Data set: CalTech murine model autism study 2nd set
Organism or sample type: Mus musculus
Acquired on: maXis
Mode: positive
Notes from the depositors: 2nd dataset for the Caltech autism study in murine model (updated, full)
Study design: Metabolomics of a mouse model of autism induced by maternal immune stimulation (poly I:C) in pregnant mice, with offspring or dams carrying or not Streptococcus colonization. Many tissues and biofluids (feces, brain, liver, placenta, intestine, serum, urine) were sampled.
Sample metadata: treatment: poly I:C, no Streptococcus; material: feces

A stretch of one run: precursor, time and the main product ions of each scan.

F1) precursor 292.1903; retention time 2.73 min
m/z & RelativeIntensity \\
83.0842 & 74 \\
86.0943 & 84 \\
118.0648 & 118 \\
120.0739 & 82 \\
133.0607 & 79 \\
136.0755 & 82 \\
147.1167 & 87 \\
156.0791 & 84 \\
161.0979 & 72 \\
165.1034 & 74 \\
172.1086 & 89 \\
209.1521 & 74 \\
231.1497 & 79 \\
257.1266 & 89 \\
264.0690 & 118 \\
273.1205 & 128 \\
278.1169 & 74 \\
292.1920 & 999 \\

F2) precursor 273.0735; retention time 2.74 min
m/z & RelativeIntensity \\
110.0705 & 260 \\
121.0657 & 153 \\
123.0415 & 226 \\
133.0273 & 107 \\
139.0416 & 149 \\
152.9508 & 111 \\
155.0813 & 107 \\
163.0428 & 165 \\
176.1289 & 107 \\
202.0928 & 111 \\
215.0849 & 115 \\
215.1343 & 103 \\
221.0777 & 122 \\
237.1028 & 157 \\
245.0794 & 153 \\
251.0769 & 122 \\
258.1153 & 107 \\
273.0717 & 999 \\

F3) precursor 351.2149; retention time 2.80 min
m/z & RelativeIntensity \\
107.0837 & 120 \\
135.1153 & 70 \\
169.0838 & 71 \\
279.1761 & 74 \\
287.1888 & 83 \\
297.1780 & 86 \\
307.1102 & 70 \\
312.1588 & 71 \\
315.0988 & 85 \\
315.1951 & 141 \\
316.1971 & 113 \\
333.1300 & 101 \\
333.2020 & 127 \\
334.1699 & 73 \\
335.2162 & 76 \\
349.1664 & 76 \\
349.2379 & 108 \\
351.2171 & 999 \\

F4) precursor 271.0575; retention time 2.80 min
m/z & RelativeIntensity \\
106.0632 & 41 \\
119.0372 & 38 \\
133.1030 & 36 \\
137.0243 & 82 \\
158.9612 & 41 \\
163.0901 & 38 \\
168.0517 & 54 \\
169.0675 & 94 \\
177.0228 & 40 \\
187.0977 & 39 \\
197.0585 & 45 \\
201.0504 & 56 \\
225.0062 & 40 \\
225.0556 & 132 \\
238.0436 & 43 \\
253.0509 & 68 \\
260.0703 & 55 \\
271.0603 & 999 \\

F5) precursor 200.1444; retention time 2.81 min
m/z & RelativeIntensity \\
91.0564 & 57 \\
124.0464 & 64 \\
133.9610 & 61 \\
140.9603 & 76 \\
153.0116 & 61 \\
155.1060 & 59 \\
157.0897 & 47 \\
166.0894 & 45 \\
168.0385 & 54 \\
171.1102 & 57 \\
172.0745 & 54 \\
175.8505 & 50 \\
176.9736 & 113 \\
181.0665 & 85 \\
181.1264 & 42 \\
183.0365 & 66 \\
197.0942 & 59 \\
200.1425 & 999 \\

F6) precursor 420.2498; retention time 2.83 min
m/z & RelativeIntensity \\
88.0374 & 29 \\
122.0590 & 21 \\
143.0858 & 22 \\
149.0599 & 27 \\
168.1003 & 40 \\
194.1056 & 39 \\
235.1465 & 20 \\
238.0677 & 21 \\
277.1512 & 66 \\
278.1549 & 23 \\
295.1661 & 128 \\
339.1867 & 30 \\
369.2368 & 22 \\
374.1301 & 33 \\
396.2057 & 27 \\
418.1505 & 29 \\
418.2185 & 26 \\
420.2490 & 999 \\

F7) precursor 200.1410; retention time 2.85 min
m/z & RelativeIntensity \\
115.0524 & 45 \\
117.9388 & 59 \\
132.9576 & 62 \\
155.0597 & 54 \\
156.0724 & 65 \\
170.0911 & 119 \\
171.1030 & 170 \\
176.0334 & 68 \\
176.9755 & 99 \\
177.0725 & 76 \\
182.0295 & 74 \\
197.0008 & 65 \\
200.1431 & 999 \\

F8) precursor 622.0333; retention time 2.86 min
m/z & RelativeIntensity \\
136.0646 & 60 \\
152.0384 & 64 \\
170.8309 & 43 \\
183.1469 & 46 \\
287.9453 & 46 \\
289.9459 & 43 \\
323.1609 & 56 \\
331.9317 & 58 \\
393.9698 & 81 \\
444.1832 & 65 \\
460.7071 & 48 \\
541.2531 & 45 \\
579.3510 & 40 \\
605.2322 & 49 \\
619.2786 & 65 \\
620.2233 & 102 \\
620.2716 & 50 \\
622.0257 & 999 \\

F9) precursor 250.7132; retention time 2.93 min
m/z & RelativeIntensity \\
91.0541 & 248 \\
97.0999 & 248 \\
106.0702 & 271 \\
112.0759 & 325 \\
131.0856 & 434 \\
134.0257 & 287 \\
135.1140 & 302 \\
136.1380 & 372 \\
159.1144 & 999 \\
201.1423 & 294 \\
205.1592 & 341 \\
214.1783 & 410 \\
224.1223 & 256 \\
227.0228 & 256 \\
227.0767 & 263 \\
231.1498 & 589 \\
233.1915 & 604 \\
242.2066 & 534 \\

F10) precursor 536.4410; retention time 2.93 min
m/z & RelativeIntensity \\
133.0986 & 37 \\
137.0918 & 30 \\
156.0779 & 48 \\
206.1088 & 28 \\
229.1344 & 31 \\
371.1501 & 30 \\
448.3422 & 220 \\
449.3461 & 93 \\
465.3614 & 28 \\
480.2790 & 33 \\
495.1935 & 28 \\
517.2642 & 32 \\
519.4176 & 104 \\
520.4158 & 58 \\
533.2546 & 31 \\
534.2325 & 77 \\
534.2851 & 146 \\
536.4428 & 999 \\

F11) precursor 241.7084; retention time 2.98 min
m/z & RelativeIntensity \\
105.0690 & 418 \\
107.0801 & 367 \\
119.0837 & 999 \\
136.1218 & 387 \\
139.1233 & 428 \\
159.1157 & 805 \\
166.1465 & 459 \\
170.1432 & 591 \\
172.1112 & 438 \\
188.0474 & 347 \\
195.1352 & 377 \\
205.1629 & 377 \\
221.9545 & 612 \\
222.1650 & 357 \\
223.1386 & 571 \\
229.0809 & 336 \\
230.1061 & 367 \\
233.1912 & 500 \\

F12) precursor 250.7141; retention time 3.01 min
m/z & RelativeIntensity \\
82.0009 & 137 \\
111.0837 & 107 \\
115.0738 & 137 \\
145.0997 & 130 \\
147.1171 & 130 \\
159.1170 & 414 \\
161.1344 & 244 \\
177.1271 & 187 \\
233.1491 & 287 \\
233.1986 & 214 \\
234.1640 & 117 \\
240.1540 & 144 \\
242.2085 & 999 \\
243.0956 & 124 \\
248.2000 & 137 \\
249.1429 & 144 \\
249.1971 & 140 \\
250.7147 & 812 \\

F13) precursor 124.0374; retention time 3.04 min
m/z & RelativeIntensity \\
84.9470 & 237 \\
90.9452 & 180 \\
100.0232 & 197 \\
113.9614 & 262 \\
124.0392 & 999 \\

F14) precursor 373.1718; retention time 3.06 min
m/z & RelativeIntensity \\
136.0902 & 76 \\
175.1024 & 75 \\
177.1820 & 60 \\
192.1067 & 64 \\
204.0646 & 176 \\
211.1421 & 79 \\
219.1800 & 73 \\
228.9896 & 59 \\
229.1093 & 118 \\
239.0764 & 70 \\
299.1285 & 59 \\
327.0903 & 78 \\
335.2255 & 67 \\
337.2521 & 65 \\
371.1071 & 65 \\
371.1691 & 105 \\
371.2195 & 62 \\
373.1758 & 999 \\

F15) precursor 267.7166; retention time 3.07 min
m/z & RelativeIntensity \\
123.0837 & 178 \\
135.1185 & 316 \\
140.1137 & 189 \\
145.0269 & 183 \\
153.1365 & 200 \\
155.0881 & 377 \\
177.0542 & 999 \\
192.9829 & 211 \\
193.1482 & 244 \\
209.1285 & 311 \\
212.0536 & 239 \\
217.1721 & 183 \\
241.2018 & 439 \\
247.1338 & 194 \\
255.1729 & 189 \\
258.7080 & 416 \\
259.2167 & 211 \\
266.1344 & 216 \\

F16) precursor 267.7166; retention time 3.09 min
m/z & RelativeIntensity \\
77.0334 & 307 \\
95.0866 & 277 \\
105.0685 & 295 \\
145.0997 & 265 \\
155.0849 & 271 \\
169.1257 & 223 \\
172.1404 & 247 \\
177.0535 & 385 \\
179.1461 & 265 \\
188.1206 & 223 \\
215.1837 & 295 \\
232.1879 & 409 \\
234.1808 & 319 \\
241.2013 & 488 \\
249.9087 & 277 \\
250.2063 & 999 \\
258.7116 & 541 \\
266.1113 & 319 \\

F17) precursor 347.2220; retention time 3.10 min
m/z & RelativeIntensity \\
124.0707 & 759 \\
133.0612 & 450 \\
149.1039 & 440 \\
164.0700 & 719 \\
195.1155 & 410 \\
200.1591 & 470 \\
204.0607 & 480 \\
230.1507 & 959 \\
243.0671 & 440 \\
248.1617 & 430 \\
311.1996 & 619 \\
327.1172 & 480 \\
328.2469 & 430 \\
329.2083 & 679 \\
345.1026 & 999 \\
345.1468 & 799 \\
345.2061 & 420 \\
347.2170 & 779 \\

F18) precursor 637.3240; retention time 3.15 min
m/z & RelativeIntensity \\
148.0741 & 201 \\
166.0852 & 409 \\
178.0920 & 58 \\
194.0825 & 317 \\
231.1531 & 53 \\
259.1400 & 56 \\
273.1598 & 113 \\
291.1682 & 114 \\
301.1537 & 261 \\
319.1671 & 999 \\
320.1675 & 166 \\
321.1728 & 63 \\
343.1665 & 220 \\
344.1670 & 97 \\
510.2210 & 64 \\
634.3311 & 95 \\
635.3100 & 210 \\
637.3232 & 199 \\

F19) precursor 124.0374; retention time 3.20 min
m/z & RelativeIntensity \\
80.0503 & 265 \\
113.9695 & 393 \\
124.0370 & 999 \\

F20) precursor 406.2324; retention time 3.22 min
m/z & RelativeIntensity \\
133.0987 & 224 \\
135.0804 & 297 \\
197.1289 & 383 \\
213.1563 & 999 \\
214.1665 & 219 \\
241.1525 & 807 \\
242.1493 & 287 \\
262.1248 & 297 \\
279.1683 & 287 \\
313.0988 & 255 \\
329.2087 & 219 \\
353.2466 & 210 \\
355.1173 & 497 \\
369.2392 & 292 \\
373.1350 & 401 \\
404.1406 & 210 \\
404.2032 & 278 \\
406.2368 & 753 \\

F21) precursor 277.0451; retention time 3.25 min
m/z & RelativeIntensity \\
130.0670 & 83 \\
135.0748 & 121 \\
148.1160 & 109 \\
164.0613 & 121 \\
181.9842 & 90 \\
185.0591 & 98 \\
187.0629 & 87 \\
195.0457 & 106 \\
199.0726 & 121 \\
202.0437 & 102 \\
208.0371 & 102 \\
234.0500 & 124 \\
238.1405 & 94 \\
249.1270 & 102 \\
257.1513 & 98 \\
258.0919 & 87 \\
275.1881 & 83 \\
277.0444 & 999 \\

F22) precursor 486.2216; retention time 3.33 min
m/z & RelativeIntensity \\
124.0736 & 57 \\
138.0906 & 249 \\
168.0669 & 178 \\
182.0780 & 69 \\
239.1243 & 61 \\
289.1160 & 129 \\
333.1437 & 63 \\
345.1423 & 358 \\
349.0997 & 124 \\
349.1407 & 999 \\
350.1435 & 149 \\
383.1684 & 66 \\
423.2623 & 61 \\
437.1207 & 69 \\
484.1675 & 59 \\
484.2659 & 137 \\
484.3100 & 286 \\
486.2176 & 472 \\

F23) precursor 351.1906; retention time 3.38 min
m/z & RelativeIntensity \\
124.0741 & 77 \\
126.0896 & 31 \\
130.0635 & 25 \\
136.0752 & 239 \\
164.0698 & 803 \\
165.0731 & 72 \\
182.0811 & 999 \\
183.0842 & 90 \\
215.1758 & 25 \\
253.1903 & 18 \\
297.1832 & 34 \\
298.1950 & 22 \\
315.1926 & 111 \\
316.1952 & 29 \\
332.1405 & 42 \\
333.2069 & 23 \\
349.1711 & 27 \\
349.2164 & 19 \\

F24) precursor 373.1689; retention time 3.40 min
m/z & RelativeIntensity \\
130.0643 & 881 \\
131.0668 & 91 \\
145.0991 & 78 \\
152.1708 & 80 \\
182.0915 & 78 \\
204.0627 & 315 \\
215.1358 & 111 \\
244.1091 & 132 \\
319.2249 & 80 \\
321.2389 & 129 \\
337.2433 & 78 \\
353.2459 & 109 \\
355.2257 & 78 \\
356.0900 & 71 \\
356.1869 & 94 \\
357.1714 & 72 \\
371.2652 & 109 \\
373.1721 & 999 \\

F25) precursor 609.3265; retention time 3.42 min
m/z & RelativeIntensity \\
120.0817 & 268 \\
271.1452 & 376 \\
277.1913 & 427 \\
299.1390 & 297 \\
331.1648 & 250 \\
359.1590 & 666 \\
360.1688 & 329 \\
442.2203 & 214 \\
466.2275 & 793 \\
467.2483 & 290 \\
484.2442 & 322 \\
485.2415 & 340 \\
589.2998 & 300 \\
591.3184 & 304 \\
606.2722 & 380 \\
606.3193 & 757 \\
607.3139 & 999 \\
609.3293 & 829 \\

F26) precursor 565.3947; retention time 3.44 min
m/z & RelativeIntensity \\
134.0982 & 40 \\
158.0902 & 48 \\
159.1141 & 39 \\
175.1185 & 87 \\
213.1655 & 35 \\
216.0128 & 40 \\
219.0833 & 48 \\
255.1733 & 34 \\
266.1920 & 34 \\
304.1658 & 36 \\
351.0575 & 43 \\
379.1384 & 35 \\
448.3438 & 41 \\
449.3430 & 39 \\
548.2745 & 36 \\
562.3491 & 63 \\
563.3538 & 60 \\
565.3928 & 999 \\

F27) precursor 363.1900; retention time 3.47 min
m/z & RelativeIntensity \\
131.0618 & 58 \\
132.0456 & 112 \\
149.0739 & 261 \\
156.0692 & 78 \\
156.1013 & 480 \\
184.0970 & 82 \\
233.1299 & 999 \\
234.1309 & 170 \\
243.1167 & 106 \\
257.1260 & 82 \\
261.1381 & 46 \\
299.1366 & 60 \\
317.1486 & 77 \\
345.1819 & 671 \\
346.1628 & 46 \\
346.1891 & 45 \\
347.1735 & 49 \\
363.1916 & 76 \\

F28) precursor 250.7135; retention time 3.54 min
m/z & RelativeIntensity \\
105.0708 & 99 \\
126.0240 & 136 \\
133.0998 & 110 \\
135.1188 & 121 \\
144.1190 & 93 \\
159.1177 & 154 \\
161.1319 & 83 \\
168.1383 & 129 \\
185.1339 & 91 \\
194.1639 & 138 \\
198.1624 & 129 \\
209.1294 & 82 \\
210.1352 & 118 \\
233.1953 & 999 \\
242.1819 & 116 \\
242.2086 & 739 \\
248.1942 & 91 \\
250.7149 & 341 \\

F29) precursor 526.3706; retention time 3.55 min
m/z & RelativeIntensity \\
126.0211 & 296 \\
209.1297 & 181 \\
213.1243 & 135 \\
227.1831 & 135 \\
319.2426 & 152 \\
337.2464 & 270 \\
355.2623 & 170 \\
412.3177 & 206 \\
430.3312 & 217 \\
462.2707 & 513 \\
463.2650 & 249 \\
480.2786 & 999 \\
481.2784 & 327 \\
482.2807 & 165 \\
498.2832 & 221 \\
516.2991 & 238 \\
519.4211 & 185 \\
524.3159 & 172 \\

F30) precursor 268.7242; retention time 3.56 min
m/z & RelativeIntensity \\
81.0694 & 42 \\
95.0860 & 80 \\
119.0826 & 47 \\
129.1368 & 42 \\
140.1037 & 42 \\
145.1018 & 57 \\
147.1204 & 48 \\
157.1018 & 54 \\
159.1206 & 87 \\
179.1506 & 74 \\
185.1452 & 59 \\
186.1561 & 52 \\
187.1495 & 54 \\
192.1544 & 55 \\
212.1687 & 54 \\
233.1962 & 502 \\
242.2103 & 999 \\
251.2149 & 186 \\

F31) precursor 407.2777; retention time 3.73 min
m/z & RelativeIntensity \\
159.1177 & 325 \\
161.1297 & 230 \\
171.1181 & 230 \\
173.1295 & 210 \\
179.1096 & 353 \\
199.1527 & 210 \\
211.1457 & 210 \\
253.1930 & 311 \\
255.2075 & 238 \\
271.2017 & 325 \\
311.2378 & 220 \\
329.2484 & 213 \\
353.2487 & 695 \\
371.2575 & 423 \\
389.2674 & 433 \\
390.2680 & 363 \\
405.2701 & 217 \\
407.2725 & 999 \\

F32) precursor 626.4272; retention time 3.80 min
m/z & RelativeIntensity \\
131.0533 & 123 \\
137.0571 & 123 \\
161.1329 & 118 \\
177.1145 & 137 \\
185.1279 & 190 \\
198.1256 & 110 \\
329.0619 & 359 \\
330.0638 & 190 \\
331.0814 & 123 \\
384.2992 & 112 \\
514.3283 & 112 \\
608.3259 & 137 \\
611.2425 & 134 \\
623.0319 & 364 \\
623.1393 & 145 \\
624.2424 & 118 \\
624.2886 & 187 \\
626.4229 & 999 \\

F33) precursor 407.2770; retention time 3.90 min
m/z & RelativeIntensity \\
131.0817 & 167 \\
133.0983 & 130 \\
145.1017 & 120 \\
147.1179 & 124 \\
159.1150 & 177 \\
211.1502 & 182 \\
245.1516 & 140 \\
353.2458 & 524 \\
354.2515 & 188 \\
371.2577 & 999 \\
372.2617 & 178 \\
387.2502 & 235 \\
389.2673 & 819 \\
390.2633 & 256 \\
391.1735 & 155 \\
405.2352 & 275 \\
405.2647 & 559 \\
407.2796 & 599 \\

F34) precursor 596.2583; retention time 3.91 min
m/z & RelativeIntensity \\
126.0211 & 327 \\
159.1177 & 234 \\
208.0641 & 184 \\
211.1463 & 230 \\
227.1410 & 129 \\
337.2538 & 593 \\
338.2520 & 159 \\
344.1696 & 188 \\
353.2402 & 137 \\
462.2657 & 999 \\
463.2667 & 466 \\
464.2758 & 147 \\
478.2558 & 172 \\
480.2792 & 670 \\
481.2747 & 430 \\
498.2880 & 345 \\
502.4403 & 135 \\
555.2491 & 145 \\

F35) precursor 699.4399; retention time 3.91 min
m/z & RelativeIntensity \\
193.0820 & 59 \\
211.0869 & 60 \\
219.0666 & 55 \\
255.1351 & 69 \\
561.3651 & 71 \\
609.3685 & 83 \\
610.3915 & 61 \\
615.4011 & 147 \\
616.4015 & 55 \\
645.4172 & 107 \\
646.4155 & 74 \\
663.4236 & 63 \\
681.4216 & 139 \\
682.3765 & 84 \\
682.4314 & 106 \\
696.2914 & 99 \\
697.3539 & 59 \\
699.4433 & 999 \\

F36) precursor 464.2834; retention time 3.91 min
m/z & RelativeIntensity \\
126.0207 & 350 \\
145.1018 & 222 \\
197.1335 & 226 \\
211.1487 & 312 \\
271.2035 & 303 \\
279.2107 & 333 \\
332.2150 & 230 \\
409.2718 & 248 \\
410.3029 & 230 \\
411.2821 & 312 \\
427.2802 & 572 \\
428.2894 & 341 \\
445.3390 & 329 \\
446.2957 & 273 \\
448.3121 & 278 \\
461.3509 & 230 \\
462.2726 & 636 \\
464.2898 & 999 \\

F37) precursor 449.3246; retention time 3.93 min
m/z & RelativeIntensity \\
84.0819 & 145 \\
110.0711 & 207 \\
145.0994 & 203 \\
156.0723 & 172 \\
157.1012 & 155 \\
177.0560 & 167 \\
209.1435 & 157 \\
213.1640 & 150 \\
215.1780 & 160 \\
287.1987 & 160 \\
376.2112 & 186 \\
395.3009 & 160 \\
406.3093 & 145 \\
413.3131 & 253 \\
414.3334 & 234 \\
431.3104 & 300 \\
432.3481 & 999 \\
447.2754 & 317 \\

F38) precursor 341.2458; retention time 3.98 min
m/z & RelativeIntensity \\
81.0690 & 150 \\
119.0816 & 166 \\
131.0907 & 170 \\
143.0826 & 163 \\
159.1163 & 153 \\
201.1623 & 156 \\
213.1616 & 190 \\
243.0943 & 186 \\
305.2278 & 140 \\
309.1527 & 133 \\
310.1417 & 140 \\
319.1588 & 163 \\
322.2156 & 133 \\
339.0974 & 196 \\
339.1830 & 200 \\
339.2143 & 173 \\
339.2503 & 173 \\
341.2489 & 999 \\

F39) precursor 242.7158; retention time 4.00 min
m/z & RelativeIntensity \\
93.0714 & 153 \\
105.0721 & 134 \\
123.0425 & 999 \\
123.1245 & 172 \\
133.0588 & 201 \\
134.0678 & 139 \\
135.1107 & 134 \\
147.1147 & 234 \\
153.1331 & 158 \\
159.1184 & 143 \\
162.1369 & 163 \\
168.0678 & 205 \\
187.1660 & 239 \\
190.1015 & 139 \\
205.1244 & 172 \\
234.2049 & 249 \\
235.1418 & 167 \\
236.2045 & 282 \\

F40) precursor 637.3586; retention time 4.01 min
m/z & RelativeIntensity \\
299.1366 & 465 \\
357.1457 & 132 \\
358.1487 & 211 \\
359.1592 & 203 \\
387.1897 & 749 \\
388.1929 & 234 \\
464.2152 & 175 \\
465.2194 & 179 \\
466.2313 & 999 \\
510.2594 & 140 \\
512.2740 & 220 \\
513.2842 & 281 \\
536.2355 & 172 \\
589.2982 & 254 \\
591.3152 & 741 \\
592.3254 & 228 \\
635.3399 & 486 \\
637.3635 & 265 \\

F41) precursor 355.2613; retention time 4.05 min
m/z & RelativeIntensity \\
107.0856 & 108 \\
123.1192 & 104 \\
131.0872 & 106 \\
133.1008 & 113 \\
157.1004 & 90 \\
161.1302 & 90 \\
173.0935 & 96 \\
203.0678 & 83 \\
211.1525 & 98 \\
213.1656 & 190 \\
255.1345 & 81 \\
275.2022 & 121 \\
329.2287 & 108 \\
337.1912 & 104 \\
337.2383 & 138 \\
338.2296 & 102 \\
353.2482 & 181 \\
355.2614 & 999 \\

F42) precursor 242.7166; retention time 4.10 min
m/z & RelativeIntensity \\
83.0839 & 689 \\
91.0548 & 505 \\
95.0834 & 586 \\
100.0764 & 540 \\
107.0496 & 574 \\
109.0989 & 437 \\
153.1308 & 724 \\
175.1499 & 414 \\
178.9816 & 471 \\
179.1576 & 448 \\
188.1665 & 391 \\
195.1689 & 712 \\
202.1860 & 551 \\
217.1969 & 540 \\
227.1792 & 528 \\
232.1858 & 540 \\
234.1999 & 999 \\
241.1050 & 804 \\

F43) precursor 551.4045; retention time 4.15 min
m/z & RelativeIntensity \\
173.1338 & 86 \\
269.1897 & 92 \\
291.1946 & 87 \\
394.3100 & 90 \\
412.3222 & 116 \\
453.3286 & 144 \\
471.3616 & 85 \\
473.3262 & 74 \\
487.2701 & 103 \\
497.3637 & 73 \\
515.3851 & 149 \\
523.2927 & 305 \\
524.2903 & 144 \\
533.2906 & 121 \\
533.3899 & 111 \\
549.3867 & 121 \\
549.4249 & 95 \\
551.4039 & 999 \\

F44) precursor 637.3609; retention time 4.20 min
m/z & RelativeIntensity \\
333.1767 & 192 \\
344.1674 & 387 \\
346.1865 & 341 \\
387.1907 & 999 \\
464.2183 & 370 \\
465.2117 & 296 \\
466.2275 & 926 \\
467.2393 & 556 \\
468.2468 & 528 \\
536.2324 & 519 \\
589.2972 & 404 \\
590.3057 & 341 \\
591.3144 & 722 \\
593.3326 & 229 \\
634.4275 & 215 \\
635.2032 & 200 \\
635.3436 & 525 \\
637.3599 & 265 \\

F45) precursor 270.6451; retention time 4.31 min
m/z & RelativeIntensity \\
82.9791 & 52 \\
128.0605 & 60 \\
134.9695 & 44 \\
147.1176 & 63 \\
192.1194 & 78 \\
199.1255 & 45 \\
205.0917 & 55 \\
205.1233 & 66 \\
217.1531 & 45 \\
223.1188 & 86 \\
232.1208 & 244 \\
238.1261 & 53 \\
240.1657 & 49 \\
241.1280 & 388 \\
250.1309 & 634 \\
259.1385 & 999 \\
261.8131 & 95 \\
262.1375 & 45 \\

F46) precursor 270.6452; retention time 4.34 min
m/z & RelativeIntensity \\
84.0829 & 118 \\
128.0509 & 132 \\
132.0692 & 143 \\
142.0312 & 143 \\
145.0989 & 111 \\
169.0646 & 125 \\
185.0922 & 103 \\
195.0868 & 125 \\
196.1011 & 118 \\
205.1012 & 250 \\
214.1132 & 128 \\
223.1119 & 125 \\
232.1191 & 175 \\
241.1300 & 253 \\
250.1018 & 118 \\
250.1331 & 649 \\
256.0760 & 128 \\
259.1365 & 999 \\

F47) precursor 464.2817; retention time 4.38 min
m/z & RelativeIntensity \\
126.0205 & 157 \\
135.1186 & 71 \\
157.1017 & 81 \\
158.1167 & 70 \\
189.1612 & 118 \\
215.1780 & 72 \\
253.1908 & 72 \\
254.1969 & 82 \\
339.2615 & 109 \\
353.2535 & 86 \\
365.2917 & 76 \\
369.2010 & 81 \\
371.2529 & 103 \\
429.3242 & 78 \\
446.3395 & 82 \\
461.2875 & 94 \\
462.2820 & 82 \\
464.2842 & 999 \\

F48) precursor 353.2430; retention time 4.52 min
m/z & RelativeIntensity \\
79.0547 & 173 \\
105.0693 & 140 \\
125.0701 & 123 \\
133.0993 & 163 \\
159.1145 & 123 \\
169.1017 & 200 \\
172.0784 & 143 \\
184.1330 & 133 \\
201.1640 & 137 \\
222.1077 & 113 \\
227.1457 & 140 \\
247.1362 & 140 \\
271.1613 & 120 \\
299.1987 & 166 \\
319.2432 & 120 \\
351.2072 & 160 \\
351.2635 & 143 \\
353.2444 & 999 \\

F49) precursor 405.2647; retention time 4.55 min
m/z & RelativeIntensity \\
175.1456 & 107 \\
225.1293 & 100 \\
243.1421 & 98 \\
253.1847 & 105 \\
268.1805 & 109 \\
279.1774 & 162 \\
323.2323 & 123 \\
351.2337 & 338 \\
352.2425 & 174 \\
354.2506 & 96 \\
369.2403 & 513 \\
371.2596 & 220 \\
372.2552 & 98 \\
387.2537 & 730 \\
388.2618 & 193 \\
389.2656 & 217 \\
403.2564 & 98 \\
405.2615 & 999 \\

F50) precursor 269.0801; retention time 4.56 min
m/z & RelativeIntensity \\
92.0594 & 115 \\
123.0485 & 108 \\
143.0750 & 91 \\
155.9755 & 115 \\
168.1456 & 98 \\
176.1478 & 84 \\
185.0634 & 98 \\
197.0937 & 80 \\
206.2100 & 101 \\
207.1017 & 91 \\
237.0213 & 112 \\
238.0509 & 84 \\
245.1399 & 84 \\
251.1543 & 161 \\
253.1910 & 108 \\
254.0595 & 161 \\
254.1226 & 84 \\
269.0818 & 999 \\

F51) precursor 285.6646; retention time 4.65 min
m/z & RelativeIntensity \\
85.0640 & 139 \\
121.1031 & 113 \\
207.0515 & 120 \\
215.1217 & 370 \\
224.1248 & 920 \\
231.0873 & 125 \\
233.1297 & 999 \\
235.1225 & 153 \\
242.1332 & 287 \\
245.1508 & 118 \\
251.1376 & 649 \\
254.1427 & 148 \\
260.1450 & 890 \\
261.1536 & 175 \\
263.1518 & 219 \\
269.1506 & 137 \\
272.1527 & 680 \\
274.1497 & 154 \\

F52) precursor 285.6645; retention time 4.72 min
m/z & RelativeIntensity \\
184.0915 & 256 \\
185.0548 & 252 \\
187.1510 & 202 \\
206.1157 & 347 \\
215.1192 & 681 \\
224.1232 & 999 \\
229.0828 & 206 \\
233.1291 & 644 \\
234.1270 & 215 \\
236.1563 & 190 \\
242.1355 & 318 \\
251.1408 & 421 \\
260.1421 & 446 \\
271.1210 & 194 \\
272.1520 & 297 \\
273.1446 & 231 \\
274.1550 & 322 \\
283.1614 & 314 \\

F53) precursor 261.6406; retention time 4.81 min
m/z & RelativeIntensity \\
103.9500 & 50 \\
135.0682 & 105 \\
150.1192 & 53 \\
191.1019 & 60 \\
205.1038 & 102 \\
207.0721 & 56 \\
209.1328 & 55 \\
210.1273 & 50 \\
216.0594 & 50 \\
223.1194 & 352 \\
226.0881 & 63 \\
232.0932 & 88 \\
232.1220 & 379 \\
241.1285 & 999 \\
250.1316 & 465 \\
255.0809 & 56 \\
259.1354 & 119 \\
260.0644 & 56 \\

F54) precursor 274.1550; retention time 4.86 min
m/z & RelativeIntensity \\
85.0598 & 333 \\
95.0854 & 301 \\
109.0963 & 262 \\
161.1349 & 278 \\
167.0925 & 254 \\
204.0741 & 254 \\
215.1199 & 634 \\
224.1272 & 793 \\
226.1124 & 317 \\
227.1272 & 539 \\
233.1286 & 999 \\
239.0948 & 404 \\
242.1362 & 278 \\
255.1702 & 380 \\
259.1403 & 365 \\
259.1747 & 396 \\
263.1525 & 285 \\
266.0387 & 278 \\

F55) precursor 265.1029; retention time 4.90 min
m/z & RelativeIntensity \\
93.0743 & 42 \\
113.0601 & 53 \\
150.9926 & 34 \\
161.0508 & 30 \\
167.1043 & 52 \\
174.0712 & 36 \\
185.1276 & 47 \\
191.1026 & 55 \\
215.1207 & 47 \\
224.1243 & 73 \\
227.1236 & 72 \\
233.1289 & 38 \\
249.1707 & 58 \\
250.1364 & 31 \\
251.1363 & 53 \\
265.1029 & 999 \\

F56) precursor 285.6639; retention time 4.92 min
m/z & RelativeIntensity \\
95.0857 & 61 \\
161.1299 & 60 \\
196.0965 & 98 \\
205.1002 & 73 \\
215.1180 & 307 \\
224.1249 & 999 \\
233.1326 & 399 \\
242.1313 & 225 \\
251.1440 & 116 \\
254.1427 & 161 \\
260.1414 & 178 \\
263.1495 & 160 \\
269.1068 & 90 \\
271.1255 & 58 \\
272.1228 & 74 \\
272.1544 & 320 \\
274.1595 & 86 \\
283.1649 & 53 \\

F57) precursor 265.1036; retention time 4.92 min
m/z & RelativeIntensity \\
119.0417 & 42 \\
133.0993 & 55 \\
144.0570 & 32 \\
168.0824 & 42 \\
175.0254 & 42 \\
180.0065 & 39 \\
185.0465 & 38 \\
200.1102 & 41 \\
215.0647 & 39 \\
215.1181 & 45 \\
224.1219 & 101 \\
233.1311 & 103 \\
234.1324 & 34 \\
236.1351 & 54 \\
242.1329 & 47 \\
249.0775 & 37 \\
251.1379 & 109 \\
265.1035 & 999 \\

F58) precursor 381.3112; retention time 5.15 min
m/z & RelativeIntensity \\
131.0828 & 37 \\
149.1306 & 43 \\
151.0753 & 172 \\
163.0718 & 79 \\
176.1579 & 40 \\
177.0917 & 72 \\
247.2044 & 68 \\
251.1812 & 43 \\
275.2045 & 57 \\
290.2424 & 43 \\
292.2350 & 64 \\
346.2721 & 233 \\
363.3004 & 562 \\
364.3006 & 110 \\
379.1819 & 43 \\
379.2139 & 48 \\
379.2907 & 51 \\
381.3119 & 999 \\

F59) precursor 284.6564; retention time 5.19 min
m/z & RelativeIntensity \\
95.0853 & 223 \\
113.0587 & 179 \\
145.1032 & 252 \\
193.0900 & 160 \\
213.1145 & 179 \\
214.1081 & 310 \\
223.1174 & 836 \\
224.1162 & 169 \\
232.1218 & 999 \\
233.1227 & 160 \\
241.1261 & 654 \\
250.1349 & 341 \\
253.1378 & 163 \\
259.1370 & 271 \\
262.1513 & 233 \\
271.1469 & 179 \\
273.1401 & 147 \\
274.1180 & 144 \\

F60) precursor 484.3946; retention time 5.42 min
m/z & RelativeIntensity \\
159.1180 & 148 \\
233.1944 & 114 \\
394.3101 & 337 \\
439.3679 & 493 \\
439.8737 & 470 \\
440.3704 & 196 \\
443.3493 & 113 \\
448.3746 & 644 \\
448.8726 & 207 \\
457.3782 & 508 \\
457.8797 & 554 \\
466.3859 & 527 \\
466.8834 & 264 \\
467.3976 & 207 \\
467.8903 & 117 \\
475.3897 & 521 \\
475.8914 & 340 \\
484.3958 & 999 \\

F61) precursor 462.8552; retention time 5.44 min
m/z & RelativeIntensity \\
199.1444 & 57 \\
363.7856 & 39 \\
394.3074 & 119 \\
408.3239 & 39 \\
408.8257 & 86 \\
409.3255 & 80 \\
409.8317 & 54 \\
417.8263 & 151 \\
418.3282 & 169 \\
418.8347 & 98 \\
419.3421 & 66 \\
426.8345 & 453 \\
427.3370 & 216 \\
427.8362 & 107 \\
428.3198 & 81 \\
435.8406 & 999 \\
436.3401 & 519 \\
436.8465 & 136 \\

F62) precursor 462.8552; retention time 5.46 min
m/z & RelativeIntensity \\
161.1319 & 37 \\
271.2037 & 72 \\
394.3109 & 55 \\
408.8252 & 95 \\
409.3262 & 78 \\
417.8309 & 258 \\
418.3315 & 114 \\
418.8362 & 107 \\
419.3380 & 44 \\
426.8336 & 412 \\
427.3377 & 220 \\
427.8369 & 102 \\
428.3192 & 53 \\
428.3449 & 60 \\
435.8391 & 999 \\
436.3407 & 630 \\
436.8435 & 144 \\
437.3465 & 48 \\

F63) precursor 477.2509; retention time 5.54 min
m/z & RelativeIntensity \\
149.1295 & 76 \\
159.1166 & 78 \\
199.1454 & 48 \\
395.2194 & 51 \\
413.2318 & 93 \\
414.2403 & 49 \\
431.2482 & 340 \\
432.2509 & 95 \\
448.3020 & 49 \\
449.1976 & 55 \\
449.2582 & 999 \\
450.2555 & 195 \\
457.2825 & 46 \\
457.3098 & 54 \\
474.3258 & 61 \\
474.3608 & 54 \\
475.2737 & 54 \\
477.2538 & 220 \\

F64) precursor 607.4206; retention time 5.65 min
m/z & RelativeIntensity \\
119.0827 & 241 \\
121.1020 & 241 \\
135.1147 & 197 \\
149.1298 & 140 \\
159.1199 & 166 \\
173.1298 & 175 \\
175.1469 & 151 \\
187.1458 & 292 \\
189.1606 & 383 \\
203.1806 & 148 \\
207.1750 & 188 \\
219.1768 & 157 \\
409.3434 & 208 \\
421.3489 & 519 \\
439.3581 & 594 \\
440.3555 & 137 \\
457.3675 & 999 \\
458.3703 & 523 \\

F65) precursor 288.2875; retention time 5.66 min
m/z & RelativeIntensity \\
101.0695 & 66 \\
106.0881 & 179 \\
107.0433 & 69 \\
111.0383 & 61 \\
113.0556 & 187 \\
121.0246 & 121 \\
197.0829 & 63 \\
217.0776 & 74 \\
235.1361 & 105 \\
254.1969 & 55 \\
260.1151 & 61 \\
266.1526 & 55 \\
267.1293 & 58 \\
268.2735 & 55 \\
276.1451 & 55 \\
278.1234 & 79 \\
286.2757 & 103 \\
288.2916 & 999 \\

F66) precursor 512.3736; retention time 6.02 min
m/z & RelativeIntensity \\
119.0824 & 144 \\
121.0984 & 85 \\
133.1014 & 80 \\
159.1139 & 138 \\
173.1318 & 105 \\
175.1492 & 148 \\
187.1457 & 103 \\
201.1611 & 137 \\
205.1594 & 173 \\
215.1794 & 177 \\
221.1943 & 87 \\
233.1574 & 81 \\
407.3318 & 119 \\
453.3355 & 281 \\
454.3379 & 107 \\
471.3465 & 999 \\
472.3469 & 382 \\
473.3548 & 89 \\

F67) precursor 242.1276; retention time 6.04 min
m/z & RelativeIntensity \\
77.0321 & 103 \\
95.0494 & 113 \\
108.0694 & 62 \\
135.0570 & 49 \\
139.0873 & 111 \\
151.1264 & 43 \\
162.0731 & 70 \\
163.0824 & 36 \\
165.0073 & 55 \\
182.0821 & 41 \\
187.0208 & 38 \\
210.0981 & 45 \\
211.1131 & 47 \\
212.0611 & 41 \\
212.1665 & 51 \\
225.1030 & 55 \\
226.0894 & 41 \\
242.1282 & 999 \\

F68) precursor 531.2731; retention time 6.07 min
m/z & RelativeIntensity \\
83.0499 & 11 \\
91.0537 & 11 \\
111.0432 & 28 \\
118.0856 & 29 \\
119.0845 & 999 \\
120.0882 & 90 \\
129.0526 & 16 \\
133.0644 & 134 \\
134.0686 & 17 \\
135.0793 & 34 \\
235.1481 & 12 \\
263.1274 & 147 \\
264.1307 & 21 \\
307.1168 & 25 \\
397.2013 & 62 \\
398.2021 & 15 \\
411.1791 & 29 \\
531.2732 & 252 \\

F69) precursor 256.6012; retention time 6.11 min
m/z & RelativeIntensity \\
107.0844 & 285 \\
130.0831 & 231 \\
133.1021 & 155 \\
135.0820 & 645 \\
136.0797 & 173 \\
161.0508 & 155 \\
179.0831 & 184 \\
186.0813 & 162 \\
203.1085 & 249 \\
206.1200 & 141 \\
209.0379 & 148 \\
216.9986 & 202 \\
224.1246 & 602 \\
233.1295 & 999 \\
235.1081 & 202 \\
244.0730 & 130 \\
245.2304 & 126 \\
254.0995 & 173 \\

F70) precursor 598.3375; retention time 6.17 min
m/z & RelativeIntensity \\
146.0581 & 357 \\
162.0540 & 614 \\
171.1178 & 50 \\
190.0495 & 252 \\
208.0608 & 999 \\
209.0607 & 93 \\
213.1637 & 72 \\
337.2514 & 50 \\
355.2648 & 349 \\
356.2765 & 97 \\
373.2729 & 91 \\
462.2682 & 88 \\
463.2725 & 61 \\
511.3164 & 47 \\
562.3154 & 52 \\
575.3323 & 78 \\
596.2991 & 66 \\
598.3405 & 150 \\

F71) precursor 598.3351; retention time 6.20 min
m/z & RelativeIntensity \\
145.1003 & 35 \\
146.0600 & 101 \\
162.0538 & 521 \\
163.0546 & 39 \\
185.1304 & 29 \\
190.0484 & 223 \\
208.0595 & 999 \\
209.0583 & 88 \\
239.1864 & 35 \\
355.2639 & 326 \\
356.2668 & 106 \\
462.2671 & 41 \\
463.2700 & 27 \\
498.2870 & 57 \\
563.3116 & 42 \\
580.3312 & 69 \\
581.3215 & 41 \\
595.3055 & 30 \\

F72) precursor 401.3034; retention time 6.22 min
m/z & RelativeIntensity \\
119.0897 & 118 \\
135.0788 & 161 \\
147.1118 & 108 \\
173.1004 & 115 \\
229.1924 & 122 \\
231.1722 & 108 \\
242.1625 & 168 \\
246.8491 & 125 \\
271.1991 & 108 \\
300.6819 & 122 \\
327.1926 & 122 \\
331.2302 & 115 \\
337.2537 & 108 \\
338.2561 & 161 \\
381.2707 & 131 \\
383.2935 & 785 \\
384.2936 & 378 \\
401.3069 & 999 \\

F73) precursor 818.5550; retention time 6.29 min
m/z & RelativeIntensity \\
173.0148 & 11 \\
198.0508 & 20 \\
216.0614 & 26 \\
254.2462 & 55 \\
285.2414 & 521 \\
286.2480 & 90 \\
318.3003 & 22 \\
319.3051 & 11 \\
357.2808 & 17 \\
365.2089 & 51 \\
408.2507 & 114 \\
409.2469 & 22 \\
426.2607 & 999 \\
427.2649 & 212 \\
428.2733 & 13 \\

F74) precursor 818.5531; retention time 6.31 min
m/z & RelativeIntensity \\
155.0096 & 47 \\
173.0109 & 23 \\
216.0633 & 34 \\
254.2488 & 55 \\
255.2493 & 22 \\
285.2427 & 452 \\
286.2456 & 50 \\
305.2139 & 23 \\
318.2976 & 27 \\
365.2159 & 23 \\
408.2478 & 89 \\
426.2603 & 999 \\
427.2666 & 200 \\
428.2700 & 51 \\
429.2630 & 25 \\
438.1928 & 24 \\
469.3346 & 21 \\
503.2935 & 23 \\
